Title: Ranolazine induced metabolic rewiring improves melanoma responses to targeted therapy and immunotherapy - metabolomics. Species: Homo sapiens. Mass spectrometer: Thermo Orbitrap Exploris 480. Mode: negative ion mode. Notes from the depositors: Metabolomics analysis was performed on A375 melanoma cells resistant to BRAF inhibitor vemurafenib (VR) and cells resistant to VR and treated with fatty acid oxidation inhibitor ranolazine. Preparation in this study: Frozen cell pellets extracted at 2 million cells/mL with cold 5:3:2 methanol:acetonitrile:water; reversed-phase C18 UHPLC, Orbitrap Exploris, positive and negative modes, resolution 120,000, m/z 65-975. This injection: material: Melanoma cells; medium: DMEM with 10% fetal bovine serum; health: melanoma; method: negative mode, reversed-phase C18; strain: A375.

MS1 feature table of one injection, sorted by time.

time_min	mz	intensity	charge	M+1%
2.23	185.118	7.7e4	-	-
2.23	408.287	7.6e4	-	-
2.23	113.024	7.3e4	-	-
2.23	663.488	7.2e4	-	-
2.23	348.203	6.8e4	-	-
2.23	369.265	6.7e4	-	-
2.23	379.225	6.6e4	-	-
2.24	611.037	3.8e5	-	-
2.24	524.278	3.8e5	-	-
2.24	426.188	3.0e5	-	-
2.24	597.021	2.7e5	-	-
2.24	455.267	2.2e5	-	-
2.24	849.549	7.6e4	-	-
2.24	765.471	6.3e4	-	-
2.24	343.177	5.5e4	-	-
2.24	747.939	1.3e5	-	-
2.24	185.082	8.2e4	-	-
2.24	387.275	6.4e4	-	-
2.24	629.027	3.3e5	-	-
2.24	615.012	2.7e5	-	-
2.24	325.239	1.7e5	-	-
2.24	632.002	1.7e5	-	-
2.24	104.999	1.6e5	-	-
2.24	267.197	1.2e5	-	-
2.24	842.506	1.1e5	-	-
2.25	791.487	5.3e5	1	45
2.25	868.521	2.7e5	-	-
2.25	761.536	2.6e5	-	-
2.25	399.275	1.4e5	-	-
2.25	495.318	7.5e4	-	-
2.26	253.142	3.9e5	-	-
2.26	239.126	2.0e5	-	-
2.26	398.258	9.1e4	-	-
2.26	579.412	2.4e5	-	-
2.26	699.892	1.6e5	-	-
2.26	529.281	1.4e5	-	-
2.26	368.193	1.3e5	-	-
2.26	394.281	1.1e5	-	-
2.26	93.824	1.0e5	-	-
2.26	375.315	8.1e4	-	-
